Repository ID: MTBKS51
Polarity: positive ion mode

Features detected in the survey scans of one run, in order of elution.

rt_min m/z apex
16.50 506.452 1.1e2
16.50 612.532 1.1e2
16.50 429.305 8.5e1
16.50 502.414 8.2e1
16.50 514.408 7.9e1
16.50 569.573 7.8e1
16.50 711.587 6.5e1
16.50 484.474 5.9e1
16.50 759.600 5.6e1
16.50 848.645 3.7e1
16.51 540.539 1.1e2
16.51 650.647 9.7e1
16.51 629.527 9.0e1
16.51 512.509 8.9e1
16.51 652.665 6.0e1
16.51 382.330 5.8e1
16.51 560.491 1.5e2
16.51 542.420 1.4e2
16.51 494.448 1.3e2
16.51 479.417 1.3e2
16.51 533.460 1.3e2
16.51 436.369 1.1e2
16.51 478.419 1.1e2
16.51 575.510 9.5e1
16.51 403.297 7.9e1
16.51 394.333 7.8e1
16.51 474.378 7.8e1
16.51 673.541 7.7e1
16.51 660.501 7.6e1
16.51 431.330 6.6e1
16.51 667.553 6.1e1
16.51 395.329 5.7e1
16.51 184.984 5.4e1
16.51 803.630 5.0e1
16.51 570.589 4.3e1
16.52 582.571 1.3e2
16.52 649.572 1.2e2
16.52 569.463 1.1e2
16.52 457.342 1.0e2
16.52 419.329 8.3e1
16.53 503.418 1.2e2
16.53 555.432 1.0e2
16.53 758.587 8.3e1
16.53 539.428 7.6e1
16.53 381.315 7.2e1
16.53 765.504 7.2e1
16.53 284.287 5.5e1
16.53 809.545 5.3e1
16.53 760.570 4.7e1
16.53 743.612 4.3e1
16.53 767.502 3.6e1
16.54 749.536 1.3e2
16.54 577.521 1.1e2
16.54 646.615 8.4e1
16.54 511.488 8.3e1
16.54 408.354 7.6e1
16.54 663.631 6.6e1
16.54 470.451 6.6e1
16.54 721.487 6.1e1
16.54 398.349 5.7e1
16.54 322.291 3.7e1
16.55 357.257 1.4e2
16.55 705.507 1.4e2
16.55 551.514 1.3e2
16.55 593.571 1.0e2
16.55 574.526 9.8e1
16.55 653.530 7.5e1
16.55 458.355 4.8e1
16.55 768.651 4.3e1
16.55 390.285 4.0e1
16.55 359.233 3.7e1
16.56 705.519 1.3e2
16.56 589.504 1.3e2
16.56 622.613 1.2e2
16.56 511.480 1.0e2
16.56 758.603 8.2e1
16.56 394.336 8.2e1
16.56 668.578 7.4e1
16.56 666.672 5.3e1
16.56 877.658 4.0e1
16.57 424.362 1.4e2
16.57 469.292 1.3e2
16.57 506.442 1.2e2
16.57 634.611 1.1e2
16.57 686.543 7.7e1
16.57 644.494 7.4e1
16.57 690.670 5.8e1
16.57 791.601 5.4e1
16.57 500.501 3.6e1
16.57 618.573 1.5e2
16.57 503.402 1.4e2
16.57 473.361 1.3e2
16.57 452.393 1.3e2
16.57 498.388 1.3e2
16.57 505.435 1.2e2
16.57 641.532 9.5e1
16.57 453.402 9.2e1
16.57 582.483 7.7e1
16.57 419.322 6.6e1
16.57 349.284 5.8e1
16.57 416.304 4.7e1
16.57 484.486 4.6e1
16.57 387.265 3.9e1
16.58 491.411 1.5e2
16.58 501.395 1.2e2
16.58 598.500 1.1e2
16.58 642.550 1.0e2
16.58 490.408 1.0e2
16.58 643.533 9.8e1
16.58 616.464 9.5e1
16.58 380.312 9.0e1
16.58 567.443 8.2e1
16.58 688.510 7.9e1
16.58 723.486 5.1e1
16.58 680.677 4.5e1
16.58 384.344 3.7e1
16.59 556.446 1.5e2
16.59 661.489 1.5e2
16.59 532.462 1.2e2
16.59 464.401 1.1e2
16.59 555.447 1.1e2
16.59 584.488 1.1e2
16.59 684.570 1.0e2
16.59 591.542 1.0e2
16.59 457.350 9.1e1
16.59 488.382 8.8e1
16.59 687.555 8.8e1
16.59 516.419 8.7e1
16.59 511.393 8.6e1
16.59 422.356 8.6e1
16.59 446.343 8.1e1
16.59 417.306 7.2e1
16.59 427.380 6.7e1
16.59 760.579 5.1e1
16.59 458.358 5.1e1
16.59 413.369 5.0e1
16.59 324.323 4.7e1
16.59 921.700 3.7e1
16.59 810.675 3.2e1
16.60 670.558 1.4e2
16.60 519.452 1.2e2
16.60 735.455 9.8e1
16.60 567.456 9.7e1
16.60 618.458 7.4e1
16.60 747.560 6.8e1
16.60 696.598 6.5e1
16.60 727.585 6.3e1
16.60 663.467 6.2e1
16.60 695.581 5.6e1
16.60 444.330 5.3e1
16.60 802.613 5.0e1
16.61 583.476 1.1e2
16.61 638.638 7.1e1
16.61 618.467 6.6e1
16.62 505.430 1.4e2
16.62 527.422 1.3e2
16.62 611.496 8.1e1
16.62 514.420 7.6e1
16.62 527.532 4.6e1
16.62 626.520 1.3e2
16.62 659.527 1.3e2
16.62 377.291 1.1e2
16.62 597.486 9.5e1
16.62 671.552 9.2e1
16.62 102.089 7.2e1
16.62 217.103 7.1e1
16.62 434.360 6.6e1
16.62 402.291 6.0e1
16.62 833.641 4.5e1
16.63 479.408 1.4e2
16.63 487.374 1.4e2
16.63 380.315 1.2e2
16.63 530.430 1.2e2
16.63 518.446 1.1e2
16.63 664.657 8.6e1
16.63 674.511 6.5e1
16.63 569.568 6.1e1
16.63 832.624 5.6e1
16.63 716.554 5.6e1
16.63 710.608 5.3e1
16.64 465.395 1.5e2
16.64 628.528 1.5e2
16.64 509.463 1.2e2
16.64 144.979 1.2e2
16.64 640.543 1.1e2
16.64 497.382 6.3e1
16.64 345.236 6.2e1
16.64 838.614 4.7e1
16.65 542.431 1.5e2
16.65 517.430 1.4e2
16.65 636.618 1.3e2
16.65 466.407 1.2e2
16.65 582.492 1.0e2
16.65 366.313 9.5e1
16.65 408.347 7.1e1
16.65 409.349 7.0e1
16.65 711.597 6.0e1
16.65 683.568 5.9e1
16.65 413.379 4.3e1
16.66 590.555 1.5e2
16.66 519.444 1.4e2
16.66 523.479 1.2e2
16.66 511.400 8.6e1
16.66 609.595 7.9e1
16.66 788.612 7.8e1
16.66 619.604 5.6e1
16.67 532.453 1.3e2
16.67 473.366 1.3e2
16.67 515.410 1.1e2
16.67 553.541 9.0e1
16.67 712.599 8.1e1
16.67 431.331 5.2e1
16.67 709.575 5.2e1
16.67 542.545 4.9e1
16.68 450.394 1.4e2
16.68 554.557 1.3e2
16.68 579.548 1.1e2
16.68 577.531 1.0e2
16.68 420.356 6.5e1
16.68 605.466 6.4e1
16.68 688.649 6.2e1
16.68 402.286 6.0e1
16.68 458.357 5.2e1
16.68 597.605 4.7e1
16.68 520.461 1.4e2
16.68 463.390 1.4e2
16.68 506.449 1.2e2
16.68 599.504 1.1e2
16.68 540.531 1.1e2
16.68 666.670 6.2e1
16.68 644.479 5.5e1
16.68 789.606 5.1e1
16.68 692.690 4.9e1
16.68 782.634 3.6e1
16.69 535.479 1.4e2
16.69 451.387 1.4e2
16.69 530.427 1.2e2
16.69 471.365 1.0e2
16.69 492.430 1.0e2
16.69 442.350 7.6e1
16.69 399.294 7.0e1
16.69 717.566 5.0e1
16.69 387.265 3.3e1
16.70 481.435 1.3e2
16.70 425.375 1.2e2
16.70 429.240 1.1e2
16.70 261.143 1.1e2
16.70 457.335 1.1e2
16.70 533.373 8.3e1
16.70 805.563 7.1e1
16.70 412.372 6.1e1
16.70 688.663 5.1e1
16.71 167.032 1.5e2
16.71 423.344 1.5e2
16.71 437.371 1.5e2
16.71 436.377 1.4e2
16.71 481.424 1.4e2
16.71 546.474 1.3e2
16.71 526.523 1.0e2
16.71 751.486 8.5e1
16.71 369.310 7.3e1
16.71 707.492 7.2e1
16.71 638.646 7.0e1
16.71 353.286 4.9e1
16.71 647.610 4.9e1
16.71 444.328 4.6e1
16.72 435.361 1.3e2
16.72 618.575 1.3e2
16.72 335.274 1.2e2
16.72 501.395 1.2e2
16.72 783.570 1.1e2
16.72 598.528 1.1e2
16.72 616.566 1.0e2
16.72 397.326 8.6e1
16.72 457.341 7.9e1
16.72 395.325 6.2e1
16.72 660.492 5.6e1
16.72 790.579 5.2e1
16.72 378.304 4.3e1
16.73 493.435 1.3e2
16.73 448.360 1.1e2
16.73 581.575 1.0e2
16.73 511.485 8.1e1
16.73 685.574 7.2e1
16.73 768.628 6.1e1
16.73 583.594 4.9e1
16.73 515.420 9.7e1
16.73 664.656 7.1e1
16.73 672.630 7.0e1
16.73 619.586 6.9e1
16.73 749.544 6.4e1
16.73 514.414 6.3e1
16.73 363.282 5.4e1
16.74 622.599 1.4e2
16.74 496.465 1.1e2
16.74 512.510 9.6e1
16.74 746.564 9.2e1
16.74 699.585 8.6e1
16.74 609.505 8.4e1
16.74 672.605 8.3e1
16.74 709.592 6.0e1
16.74 816.618 3.8e1
16.75 403.295 9.4e1
16.75 672.530 7.6e1
16.75 678.677 6.0e1
16.75 716.541 5.9e1
16.75 291.250 5.4e1
16.75 472.363 5.1e1
16.75 541.540 4.7e1
16.75 723.603 4.5e1
16.75 336.287 3.8e1
16.76 527.426 1.3e2
16.76 517.434 1.2e2
16.76 684.570 1.1e2
16.76 474.382 8.2e1
16.76 488.389 8.0e1
16.76 788.595 5.9e1
16.76 833.627 3.7e1
16.77 657.543 1.2e2
16.77 367.300 1.1e2
16.77 699.568 8.7e1
16.77 498.490 7.8e1
16.77 761.570 4.5e1
16.77 621.421 4.2e1
16.78 534.480 1.3e2
16.78 515.412 1.2e2
16.78 584.476 1.1e2
16.78 639.517 8.2e1
16.78 567.443 7.8e1
16.78 368.301 6.6e1
16.78 772.597 5.8e1
16.78 313.233 5.7e1
16.78 617.585 5.7e1
16.79 568.566 1.3e2
16.79 636.624 1.2e2
16.79 599.489 1.1e2
16.79 583.474 1.1e2
16.79 490.408 9.4e1
16.79 692.679 4.9e1
16.79 430.324 4.5e1
16.79 570.587 4.1e1
16.79 565.528 1.5e2
16.79 601.497 1.4e2
16.79 584.493 1.3e2
16.79 585.483 1.3e2
16.79 492.426 1.1e2
16.79 616.468 9.9e1
16.79 502.408 9.2e1
16.79 595.492 8.5e1
16.79 649.502 7.4e1
16.79 426.384 5.7e1
16.79 458.346 5.2e1
16.79 727.606 5.1e1
16.79 925.259 4.8e1
16.79 769.638 4.2e1
16.80 487.380 1.4e2
16.80 686.585 1.1e2
16.80 676.656 7.9e1
16.80 414.275 5.0e1
16.80 398.355 4.5e1
16.81 481.422 1.3e2
16.81 415.293 1.1e2
16.81 466.398 1.1e2
16.81 622.617 1.1e2
16.81 597.490 1.1e2
16.81 335.275 1.0e2
16.81 476.400 8.2e1
16.81 675.635 4.8e1
16.81 654.210 4.5e1
16.82 625.190 1.5e2
16.82 503.415 1.4e2
16.82 569.458 1.4e2
16.82 700.560 1.4e2
16.82 574.509 1.4e2
16.82 582.580 1.2e2
16.82 450.389 1.2e2
16.82 670.558 1.0e2
16.82 621.597 8.7e1
16.82 644.499 8.4e1
16.82 500.400 8.2e1
16.82 728.602 8.2e1
16.82 659.517 7.6e1
16.82 652.669 7.2e1
16.82 533.364 6.7e1
16.82 690.677 6.5e1
16.82 745.568 6.3e1
16.82 927.243 3.9e1
16.83 560.493 1.4e2
16.83 521.467 1.3e2
16.83 513.407 1.2e2
16.83 530.436 1.1e2
16.83 488.389 7.6e1
16.83 683.570 6.7e1
16.83 743.580 6.3e1
16.83 467.338 6.2e1
16.83 832.636 4.4e1
16.84 441.349 1.4e2
16.84 487.372 1.4e2
16.84 464.396 1.1e2
16.84 624.622 1.1e2
